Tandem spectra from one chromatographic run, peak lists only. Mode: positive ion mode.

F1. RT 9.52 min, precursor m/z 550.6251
peaks = [(181.041,1),(192.021,1),(197.060,1),(219.065,2),(226.940,1),(265.071,1),(298.334,12),(299.333,2),(354.975,2),(430.172,1),(433.260,1),(439.233,2),(547.338,2),(550.626,100)]

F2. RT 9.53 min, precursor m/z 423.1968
peaks = [(80.918,30),(123.017,42),(137.035,18),(179.047,23),(190.888,18),(235.114,19),(289.132,26),(291.110,19),(295.146,23),(355.985,30),(365.150,37),(421.217,31),(421.293,19),(423.196,100)]

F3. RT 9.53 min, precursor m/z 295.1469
peaks = [(121.073,7),(123.014,7),(124.025,10),(137.033,11),(177.079,7),(179.045,7),(207.082,12),(221.099,7),(226.936,9),(235.111,11),(237.095,9),(249.166,8),(293.137,17),(295.143,100)]

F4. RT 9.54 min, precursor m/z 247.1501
peaks = [(80.917,6),(124.062,100),(125.065,11),(148.066,7),(165.094,7),(206.124,4),(247.152,15)]

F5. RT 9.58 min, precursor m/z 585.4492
peaks = [(80.919,22),(115.053,12),(177.113,17),(181.063,18),(251.083,17),(251.112,20),(254.812,12),(312.284,13),(315.140,14),(347.161,12),(582.814,16),(583.279,53),(583.337,14),(585.450,100)]

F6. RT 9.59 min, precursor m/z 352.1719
peaks = [(80.918,56),(90.947,76),(123.018,100),(124.999,49),(137.033,52),(166.051,47),(217.030,70),(226.939,69),(235.042,64),(236.128,43),(237.096,65),(293.136,69),(295.101,53),(350.198,64)]

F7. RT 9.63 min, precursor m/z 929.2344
peaks = [(238.105,9),(252.071,10),(283.034,9),(355.062,10),(356.059,18),(372.099,23),(373.106,13),(392.200,10),(431.091,12),(437.197,11),(505.222,11),(585.024,10),(811.682,15),(929.233,100)]

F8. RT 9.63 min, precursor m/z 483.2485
peaks = [(158.945,18),(180.059,19),(193.063,19),(203.094,26),(209.063,18),(221.093,20),(237.095,27),(251.073,16),(251.108,18),(307.162,18),(481.195,31),(481.239,100),(481.318,21),(483.248,76)]

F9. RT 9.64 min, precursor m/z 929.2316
peaks = [(112.153,6),(209.011,6),(225.871,5),(266.989,6),(313.084,6),(343.006,6),(357.063,8),(359.021,7),(371.106,8),(372.099,8),(431.086,5),(445.131,6),(447.114,9),(929.235,100)]

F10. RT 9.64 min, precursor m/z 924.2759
peaks = [(184.873,34),(208.990,25),(225.025,37),(266.985,30),(281.040,77),(299.052,25),(341.006,33),(342.002,34),(355.060,94),(371.093,100),(372.097,32),(373.101,27),(429.083,41),(445.122,26)]

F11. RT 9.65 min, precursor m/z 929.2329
peaks = [(207.018,6),(266.982,5),(281.041,7),(355.060,13),(356.058,9),(357.053,7),(371.097,17),(372.098,6),(373.094,11),(430.087,7),(447.109,8),(926.274,9),(927.270,5),(929.231,100)]

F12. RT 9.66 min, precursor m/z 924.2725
peaks = [(195.082,32),(225.026,57),(266.985,32),(281.036,93),(284.994,43),(341.009,58),(355.065,100),(356.062,65),(359.019,64),(371.094,64),(372.092,56),(429.083,66),(445.116,67),(446.116,44)]

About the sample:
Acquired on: maXis
This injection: run type: blank
Title: 20200205 FecalKit LCMS Evaluation
